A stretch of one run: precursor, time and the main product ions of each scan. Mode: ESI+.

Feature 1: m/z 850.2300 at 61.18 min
184.074,"5" / 223.064,"7" / 237.079,"100" / 238.080,"25" / 239.076,"21" / 311.098,"4"

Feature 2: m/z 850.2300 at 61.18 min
206.991,"11" / 237.041,"100" / 238.046,"28" / 239.112,"28" / 311.165,"10" / 312.166,"6" / 313.115,"8" / 341.044,"6" / 355.090,"10" / 356.138,"5" / 357.164,"7" / 371.085,"10" / 372.153,"5" / 373.150,"9" / 385.233,"5" / 387.193,"5" / 429.190,"6" / 431.166,"6" / 445.121,"8" / 446.066,"6" / 447.150,"10" / 460.159,"5" / 461.178,"4" / 708.749,"7" / 709.719,"13" / 790.628,"6"

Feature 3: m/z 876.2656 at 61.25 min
184.085,"13" / 237.046,"9" / 311.206,"5" / 355.110,"5" / 371.055,"5" / 690.608,"7" / 691.730,"4" / 725.029,"4" / 733.729,"12" / 734.654,"100" / 735.639,"58" / 756.701,"13" / 757.589,"5" / 798.378,"4" / 799.221,"15" / 801.689,"5" / 812.801,"5" / 815.676,"20" / 816.596,"20" / 817.633,"15" / 818.750,"7" / 830.830,"7" / 832.754,"4" / 857.678,"28" / 858.779,"20"

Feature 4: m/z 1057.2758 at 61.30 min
250.940,"20" / 251.882,"8" / 266.911,"22" / 268.948,"12" / 281.012,"36" / 282.128,"21" / 282.941,"16" / 324.934,"15" / 341.005,"32" / 342.030,"19" / 343.005,"15" / 355.006,"65" / 356.066,"34" / 357.031,"34" / 371.073,"100" / 372.099,"39" / 373.121,"60" / 429.059,"42" / 430.106,"28" / 431.157,"23" / 433.188,"9" / 445.092,"68" / 446.073,"33" / 447.152,"42" / 503.205,"8" / 504.190,"8" / 505.199,"6" / 519.075,"18" / 520.384,"10" / 521.245,"17" / 594.417,"9" / 785.627,"6" / 811.800,"7" / 983.713,"6" / 1001.538,"7" / 1040.096,"11"

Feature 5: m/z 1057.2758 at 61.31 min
248.990,"5" / 250.969,"13" / 251.937,"6" / 266.016,"6" / 266.988,"30" / 268.003,"7" / 280.995,"33" / 282.032,"18" / 324.901,"6" / 341.047,"42" / 341.946,"20" / 342.822,"5" / 355.041,"100" / 356.091,"47" / 371.040,"93" / 372.030,"29" / 415.140,"7" / 429.137,"32" / 430.034,"37" / 431.020,"5" / 445.183,"57" / 446.074,"39" / 503.122,"8" / 504.195,"5" / 519.176,"18" / 520.181,"9" / 594.260,"5" / 972.777,"7" / 996.732,"4" / 997.720,"7" / 998.806,"7" / 1038.964,"14" / 1039.882,"22"

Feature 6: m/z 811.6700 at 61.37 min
184.003,"80" / 627.619,"10" / 628.525,"15" / 751.585,"82" / 752.567,"100" / 793.644,"17"

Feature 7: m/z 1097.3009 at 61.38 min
312.347,"23" / 327.169,"18" / 336.931,"19" / 354.400,"21" / 370.183,"23" / 422.167,"20" / 475.314,"20" / 491.446,"51" / 579.205,"20" / 606.258,"28" / 727.475,"23" / 747.773,"34" / 762.529,"26" / 815.878,"20" / 835.940,"41" / 836.710,"23" / 837.887,"26" / 863.162,"42" / 877.948,"30" / 892.960,"30" / 908.122,"18" / 923.603,"21" / 953.014,"21" / 955.997,"21" / 965.832,"23" / 967.986,"21" / 996.035,"22" / 1038.025,"27" / 1038.917,"19" / 1041.229,"20" / 1054.064,"41" / 1060.818,"24" / 1061.913,"26" / 1066.970,"27" / 1068.017,"26" / 1080.631,"100"

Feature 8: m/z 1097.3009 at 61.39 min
371.007,"17" / 374.413,"21" / 491.288,"31" / 604.403,"17" / 633.720,"21" / 638.987,"56" / 670.703,"20" / 698.164,"20" / 765.450,"31" / 771.690,"58" / 809.967,"42" / 810.937,"56" / 813.629,"17" / 822.789,"38" / 827.783,"22" / 835.617,"17" / 836.667,"26" / 839.853,"20" / 894.212,"35" / 895.607,"20" / 921.669,"17" / 931.649,"26" / 934.856,"20" / 985.507,"36" / 991.806,"38" / 1011.781,"33" / 1014.546,"20" / 1021.792,"22" / 1035.347,"22" / 1038.154,"35" / 1052.958,"30" / 1060.809,"23" / 1061.734,"21" / 1066.062,"59" / 1078.974,"58" / 1079.946,"100"

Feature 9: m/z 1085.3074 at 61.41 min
250.904,"9" / 267.028,"19" / 281.104,"29" / 325.053,"12" / 341.070,"20" / 355.112,"86" / 357.042,"8" / 371.203,"14" / 372.239,"14" / 429.079,"71" / 431.233,"5" / 445.162,"26" / 447.181,"7" / 459.353,"12" / 503.163,"30" / 505.580,"7" / 577.182,"11" / 659.611,"6" / 697.209,"5" / 698.472,"13" / 747.756,"6" / 757.585,"6" / 862.805,"5" / 949.306,"7" / 981.766,"10" / 998.125,"5" / 1021.457,"7" / 1027.317,"10" / 1037.199,"100" / 1037.859,"7" / 1049.980,"8" / 1051.345,"26" / 1054.648,"5" / 1056.057,"6" / 1068.336,"24" / 1069.120,"8"

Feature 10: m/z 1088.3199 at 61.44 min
281.139,"18" / 283.076,"5" / 341.073,"7" / 355.059,"37" / 356.009,"19" / 357.111,"18" / 371.065,"4" / 373.173,"4" / 429.147,"17" / 430.219,"9" / 431.122,"13" / 445.252,"5" / 503.096,"17" / 504.136,"16" / 505.248,"14" / 578.204,"5" / 579.061,"7" / 801.160,"5" / 1023.376,"4" / 1038.649,"21" / 1039.283,"100" / 1053.418,"31"

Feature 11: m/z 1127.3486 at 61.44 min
281.032,"29" / 353.279,"30" / 355.121,"56" / 429.079,"93" / 441.969,"23" / 484.456,"27" / 489.050,"58" / 498.369,"80" / 503.464,"38" / 556.888,"24" / 625.232,"23" / 691.433,"32" / 715.195,"29" / 755.641,"25" / 773.299,"50" / 782.585,"26" / 785.281,"23" / 789.372,"70" / 796.643,"25" / 799.714,"29" / 821.912,"55" / 835.666,"35" / 844.500,"25" / 861.174,"92" / 882.660,"26" / 897.062,"35" / 942.734,"32" / 966.768,"24" / 1031.229,"25" / 1047.970,"26" / 1052.003,"24" / 1053.844,"32" / 1068.011,"41" / 1068.929,"88" / 1110.121,"76" / 1110.926,"100"

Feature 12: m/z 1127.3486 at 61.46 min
467.274,"43" / 470.451,"20" / 490.123,"23" / 524.703,"19" / 671.810,"23" / 704.522,"48" / 742.518,"32" / 788.167,"100" / 801.625,"23" / 810.827,"24" / 811.687,"21" / 814.724,"36" / 825.899,"20" / 835.785,"40" / 855.850,"20" / 860.313,"37" / 861.571,"29" / 920.766,"22" / 943.765,"30" / 968.539,"40" / 972.658,"25" / 979.147,"30" / 989.973,"22" / 1003.977,"23" / 1026.972,"24" / 1067.051,"58" / 1067.679,"49" / 1068.800,"25" / 1069.548,"34" / 1072.031,"29" / 1082.655,"23" / 1090.943,"23" / 1109.059,"75" / 1109.957,"61" / 1111.895,"30" / 1118.572,"30"

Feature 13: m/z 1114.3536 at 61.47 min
266.936,"9" / 281.008,"29" / 324.996,"6" / 340.994,"19" / 355.061,"100" / 371.074,"16" / 429.051,"62" / 445.114,"13" / 503.050,"51" / 519.178,"7" / 577.061,"12" / 1012.662,"8" / 1035.824,"5" / 1037.197,"36" / 1051.257,"22" / 1096.004,"7"

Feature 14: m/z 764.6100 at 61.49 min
184.043,"100" / 185.030,"28" / 186.021,"11" / 623.547,"8" / 639.668,"6" / 640.631,"8"

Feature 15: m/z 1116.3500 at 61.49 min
267.088,"13" / 281.026,"43" / 282.051,"11" / 283.121,"9" / 325.073,"6" / 327.104,"5" / 341.050,"26" / 342.087,"8" / 343.090,"5" / 355.104,"100" / 356.114,"41" / 357.070,"38" / 371.234,"12" / 372.116,"7" / 373.127,"8" / 416.320,"5" / 429.126,"53" / 430.176,"28" / 431.110,"34" / 445.136,"13" / 446.222,"8" / 447.269,"7" / 503.198,"35" / 504.134,"21" / 505.106,"41" / 577.166,"7" / 578.290,"5" / 579.222,"4" / 1023.090,"5" / 1038.701,"14" / 1039.354,"59" / 1052.381,"7" / 1053.337,"39" / 1098.093,"7"

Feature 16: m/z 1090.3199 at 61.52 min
269.070,"10" / 282.049,"5" / 342.021,"7" / 355.185,"29" / 356.211,"9" / 357.136,"16" / 358.185,"8" / 371.163,"9" / 429.124,"10" / 430.183,"10" / 431.243,"11" / 432.186,"6" / 445.263,"5" / 448.253,"7" / 503.153,"8" / 504.142,"9" / 505.090,"8" / 506.080,"7" / 801.099,"5" / 818.993,"5" / 1039.923,"8" / 1041.215,"100" / 1041.987,"8" / 1055.378,"33"

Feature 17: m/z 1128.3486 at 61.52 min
329.122,"49" / 355.111,"20" / 429.266,"31" / 498.374,"23" / 519.560,"19" / 534.872,"16" / 563.432,"21" / 688.777,"74" / 709.439,"14" / 759.222,"36" / 791.221,"55" / 836.855,"38" / 1032.117,"47" / 1046.096,"100" / 1056.863,"21" / 1111.941,"56"

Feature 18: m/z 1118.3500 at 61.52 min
264.240,"25" / 281.067,"54" / 282.319,"28" / 283.013,"33" / 325.046,"21" / 341.045,"33" / 355.098,"50" / 356.127,"37" / 357.053,"100" / 358.092,"63" / 372.147,"39" / 373.198,"25" / 418.130,"14" / 429.158,"57" / 430.113,"52" / 431.126,"40" / 432.113,"26" / 433.165,"19" / 447.229,"24" / 448.203,"21" / 504.207,"65" / 505.100,"59" / 506.110,"31" / 577.310,"16" / 580.168,"27" / 614.698,"45" / 632.833,"83" / 803.332,"14" / 837.925,"14" / 956.954,"59" / 1025.386,"23" / 1040.295,"46" / 1041.404,"79" / 1045.343,"18" / 1055.427,"90" / 1101.118,"14"

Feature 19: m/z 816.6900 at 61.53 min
125.000,"7" / 184.073,"100" / 185.077,"26" / 186.078,"14"

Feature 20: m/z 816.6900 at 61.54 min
184.000,"100" / 185.015,"29" / 186.013,"14" / 757.651,"5" / 773.556,"7" / 797.702,"7" / 798.740,"18"

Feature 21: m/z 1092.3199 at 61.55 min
1043.199,"100"

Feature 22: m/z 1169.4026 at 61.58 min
355.072,"25" / 370.235,"19" / 459.539,"19" / 547.524,"35" / 551.110,"16" / 623.265,"20" / 696.666,"22" / 736.269,"19" / 741.759,"23" / 771.173,"28" / 776.835,"27" / 791.699,"41" / 836.781,"34" / 845.044,"21" / 861.228,"52" / 871.266,"32" / 883.811,"37" / 896.723,"37" / 905.586,"24" / 910.142,"14" / 931.215,"53" / 968.617,"19" / 987.319,"47" / 1007.860,"21" / 1021.991,"34" / 1066.072,"18" / 1081.088,"18" / 1085.025,"21" / 1085.850,"35" / 1108.258,"43" / 1109.991,"50" / 1111.728,"20" / 1118.900,"33" / 1122.957,"25" / 1152.138,"100" / 1153.170,"27"

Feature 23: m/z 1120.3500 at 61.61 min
281.128,"38" / 282.034,"35" / 283.147,"26" / 343.055,"20" / 355.050,"61" / 356.069,"48" / 357.096,"97" / 358.088,"55" / 359.104,"27" / 360.258,"27" / 429.097,"25" / 430.120,"27" / 431.101,"76" / 431.996,"27" / 433.105,"35" / 433.982,"20" / 435.170,"22" / 505.210,"28" / 506.337,"33" / 507.220,"29" / 615.108,"30" / 615.730,"52" / 616.675,"43" / 632.924,"38" / 633.718,"100" / 634.792,"29" / 742.017,"21" / 794.948,"22" / 795.840,"33" / 953.140,"20" / 956.989,"23" / 957.928,"59" / 1042.174,"38" / 1043.300,"77" / 1057.297,"80" / 1101.922,"31"

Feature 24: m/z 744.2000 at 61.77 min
149.045,"23" / 167.055,"4" / 184.073,"100" / 221.084,"17" / 225.043,"10" / 239.095,"7" / 281.051,"34" / 285.009,"4" / 299.062,"44" / 339.290,"4" / 341.018,"22" / 344.976,"6" / 355.070,"23" / 359.029,"29" / 367.321,"10" / 415.037,"27" / 429.089,"12" / 503.106,"4" / 603.534,"6"

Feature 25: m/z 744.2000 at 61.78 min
184.005,"21" / 221.020,"4" / 280.987,"94" / 340.984,"19" / 355.048,"19" / 364.261,"8" / 367.279,"6" / 378.292,"20" / 392.267,"9" / 406.275,"12" / 415.032,"11" / 429.069,"56" / 503.104,"100" / 603.575,"26" / 684.570,"12" / 685.532,"4" / 725.663,"5" / 726.672,"13"

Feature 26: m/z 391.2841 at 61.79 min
113.081,"34" / 148.986,"98" / 166.980,"20" / 261.075,"22" / 279.133,"100" / 373.331,"11"

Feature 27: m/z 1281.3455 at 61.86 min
281.051,"25" / 341.082,"48" / 355.172,"100" / 356.120,"30" / 357.331,"18" / 372.096,"20" / 373.148,"18" / 385.046,"18" / 415.269,"46" / 429.216,"33" / 430.200,"26" / 445.229,"21" / 462.088,"19" / 489.128,"72" / 490.239,"36" / 503.160,"47" / 504.125,"44" / 563.195,"42" / 564.114,"21" / 565.176,"31" / 637.231,"40" / 639.151,"34" / 648.741,"20" / 713.229,"31" / 727.243,"41" / 787.257,"30" / 803.402,"19" / 835.892,"24" / 875.300,"29" / 921.591,"19" / 1194.222,"30" / 1224.032,"16" / 1230.192,"17" / 1246.763,"19" / 1247.491,"29" / 1264.109,"68"

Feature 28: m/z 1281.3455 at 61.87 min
281.050,"66" / 341.056,"25" / 342.042,"28" / 355.122,"69" / 356.062,"51" / 401.041,"48" / 429.154,"100" / 430.141,"28" / 431.179,"41" / 445.080,"20" / 446.126,"29" / 489.282,"22" / 490.017,"41" / 503.130,"18" / 504.261,"22" / 563.110,"88" / 564.152,"87" / 616.691,"25" / 623.159,"18" / 638.256,"47" / 650.548,"20" / 654.594,"58" / 711.364,"34" / 712.123,"50" / 728.283,"16" / 779.787,"16" / 809.797,"21" / 835.875,"49" / 910.527,"17" / 1141.772,"17" / 1194.309,"17" / 1231.557,"18" / 1244.053,"22" / 1246.355,"35" / 1250.902,"22" / 1263.198,"44"

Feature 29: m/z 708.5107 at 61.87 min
184.073,"21" / 185.077,"5" / 439.204,"7" / 495.266,"87" / 551.328,"100" / 607.391,"50" / 663.453,"8"

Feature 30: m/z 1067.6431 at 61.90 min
787.331,"17" / 843.395,"90" / 899.458,"100" / 955.520,"96" / 1011.581,"16"

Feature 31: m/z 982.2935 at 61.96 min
251.030,"13" / 264.940,"11" / 267.001,"30" / 280.898,"47" / 281.940,"5" / 282.964,"6" / 325.005,"8" / 341.001,"55" / 343.129,"6" / 355.075,"89" / 356.094,"6" / 371.046,"74" / 371.695,"7" / 429.023,"74" / 430.018,"6" / 431.114,"18" / 445.050,"100" / 503.107,"13" / 505.117,"8" / 519.144,"21" / 592.858,"7" / 651.280,"5" / 725.529,"5" / 777.706,"7" / 835.660,"82" / 836.747,"93" / 893.793,"5" / 897.850,"6" / 905.179,"6" / 922.056,"9" / 922.687,"12" / 923.660,"5" / 937.913,"9" / 947.141,"6" / 963.854,"30" / 964.963,"34"

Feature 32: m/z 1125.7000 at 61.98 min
391.329,"13" / 411.332,"8" / 467.408,"16" / 468.323,"10" / 470.335,"8" / 581.484,"9" / 673.930,"12" / 703.574,"18" / 729.788,"8" / 787.956,"9" / 800.770,"9" / 810.774,"10" / 813.859,"13" / 820.212,"9" / 836.935,"12" / 841.792,"8" / 855.149,"8" / 869.832,"9" / 896.620,"10" / 952.968,"9" / 959.458,"9" / 988.713,"11" / 999.784,"8" / 1011.341,"11" / 1013.987,"16" / 1049.729,"8" / 1066.121,"41" / 1067.696,"100" / 1070.068,"14" / 1080.667,"20" / 1081.562,"11" / 1090.375,"9" / 1095.448,"9" / 1107.026,"43" / 1108.087,"62" / 1109.351,"18"

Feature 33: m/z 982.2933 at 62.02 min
267.006,"43" / 280.993,"48" / 340.953,"52" / 342.034,"23" / 343.035,"16" / 355.106,"41" / 356.025,"14" / 357.071,"38" / 371.065,"51" / 372.112,"38" / 373.060,"26" / 395.964,"17" / 429.067,"80" / 430.155,"23" / 431.117,"55" / 433.265,"91" / 445.176,"59" / 446.209,"27" / 447.131,"45" / 503.152,"26" / 505.106,"17" / 519.372,"23" / 521.258,"16" / 600.622,"24" / 703.570,"13" / 704.646,"16" / 786.870,"15" / 835.788,"23" / 837.963,"24" / 897.100,"13" / 920.840,"15" / 922.070,"14" / 924.051,"25" / 954.722,"13" / 966.104,"100" / 967.023,"44"

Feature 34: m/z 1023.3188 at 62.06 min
384.300,"11" / 402.330,"100" / 416.345,"18" / 417.319,"15" / 428.302,"10" / 604.948,"17" / 620.477,"9" / 645.580,"22" / 650.669,"11" / 655.622,"11" / 698.428,"11" / 743.623,"25" / 799.767,"17" / 835.816,"44" / 836.624,"44" / 838.672,"28" / 840.823,"10" / 854.778,"9" / 862.966,"20" / 867.588,"16" / 884.886,"9" / 888.826,"10" / 891.829,"9" / 952.223,"14" / 960.637,"20" / 961.858,"24" / 964.789,"27" / 965.421,"17" / 966.944,"11" / 979.628,"11" / 980.978,"20" / 988.075,"14" / 989.974,"11" / 1006.000,"71" / 1007.094,"61" / 1008.166,"19"

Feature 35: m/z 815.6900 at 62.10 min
184.035,"100" / 185.023,"27" / 186.048,"7" / 796.890,"10" / 797.759,"22"

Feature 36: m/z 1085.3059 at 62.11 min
248.983,"12" / 267.023,"15" / 280.976,"14" / 297.072,"12" / 325.077,"13" / 341.050,"39" / 341.984,"14" / 355.093,"100" / 356.130,"27" / 360.285,"10" / 371.194,"76" / 372.178,"32" / 416.175,"15" / 429.067,"22" / 430.082,"38" / 445.140,"46" / 446.180,"42" / 503.136,"12" / 504.088,"13" / 519.328,"30" / 520.176,"20" / 603.561,"26" / 725.543,"16" / 752.550,"13" / 773.274,"9" / 804.687,"8" / 810.877,"9" / 818.602,"10" / 901.898,"11" / 966.964,"13" / 1024.926,"26" / 1026.597,"11" / 1039.874,"12" / 1052.751,"9" / 1067.273,"75" / 1068.026,"18"

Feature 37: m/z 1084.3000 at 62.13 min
266.990,"29" / 281.007,"41" / 297.045,"21" / 324.971,"12" / 341.092,"37" / 355.034,"87" / 371.136,"81" / 371.936,"9" / 373.263,"7" / 429.126,"63" / 445.165,"100" / 503.199,"24" / 519.244,"17" / 521.186,"10" / 576.512,"7" / 595.185,"9" / 599.558,"21" / 600.604,"15" / 628.802,"15" / 629.787,"7" / 642.183,"7" / 758.563,"10" / 787.121,"7" / 809.772,"10" / 833.571,"8" / 836.786,"6" / 844.819,"8" / 869.649,"7" / 907.899,"6" / 911.859,"7" / 1019.951,"6" / 1024.122,"22" / 1025.903,"6" / 1028.822,"7" / 1066.090,"22" / 1066.987,"24"

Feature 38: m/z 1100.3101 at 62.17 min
265.775,"12" / 325.179,"12" / 355.154,"36" / 368.322,"12" / 403.034,"13" / 429.037,"14" / 443.211,"14" / 445.256,"21" / 469.468,"15" / 489.139,"18" / 519.323,"11" / 576.479,"22" / 605.572,"17" / 653.378,"14" / 748.218,"14" / 757.769,"16" / 788.734,"11" / 818.701,"16" / 820.843,"14" / 836.147,"17" / 836.874,"11" / 892.394,"11" / 909.910,"16" / 960.037,"17" / 969.755,"13" / 994.073,"11" / 995.215,"10" / 995.862,"16" / 1011.954,"35" / 1040.196,"23" / 1042.199,"13" / 1054.904,"14" / 1065.018,"10" / 1082.095,"100" / 1083.089,"53" / 1083.835,"14"

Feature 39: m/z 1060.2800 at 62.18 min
97.052,"21" / 149.045,"27" / 223.063,"30" / 281.054,"34" / 285.008,"33" / 287.007,"33" / 301.058,"26" / 341.021,"28" / 350.971,"27" / 355.068,"100" / 356.071,"35" / 357.066,"57" / 360.032,"36" / 433.232,"30" / 461.263,"33" / 471.151,"20" / 571.826,"24" / 617.760,"24" / 849.346,"21" / 885.144,"20" / 1004.122,"28"

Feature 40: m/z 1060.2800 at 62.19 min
250.944,"22" / 266.963,"36" / 267.971,"18" / 268.997,"23" / 281.017,"45" / 282.044,"28" / 283.010,"32" / 326.995,"20" / 341.008,"43" / 342.006,"28" / 343.062,"46" / 355.078,"79" / 356.044,"59" / 357.092,"97" / 358.043,"23" / 359.104,"15" / 371.101,"79" / 372.098,"69" / 373.085,"85" / 374.063,"30" / 375.052,"17" / 429.124,"34" / 430.215,"33" / 431.076,"69" / 432.164,"28" / 433.226,"32" / 445.119,"55" / 446.109,"51" / 447.133,"100" / 448.147,"29" / 449.165,"19" / 505.209,"16" / 521.112,"24" / 522.204,"14" / 578.573,"16" / 1042.068,"24"

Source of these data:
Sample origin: Mus musculus
Mass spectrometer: LTQ Orbitrap Velos
Preparation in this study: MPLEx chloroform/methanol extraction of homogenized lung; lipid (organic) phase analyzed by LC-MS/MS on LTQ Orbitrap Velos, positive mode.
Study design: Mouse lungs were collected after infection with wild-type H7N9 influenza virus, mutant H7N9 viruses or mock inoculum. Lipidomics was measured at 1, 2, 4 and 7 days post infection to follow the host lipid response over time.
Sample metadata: time: 1 days; material: lung; method: lipidomics LC-MS/MS positive mode, LTQ Orbitrap Velos
Title: Mouse lung lipidome response to a wild type infectious clone of H7N9 Influenza virus and mutants
Tags: omics, lipidomics, H7N9
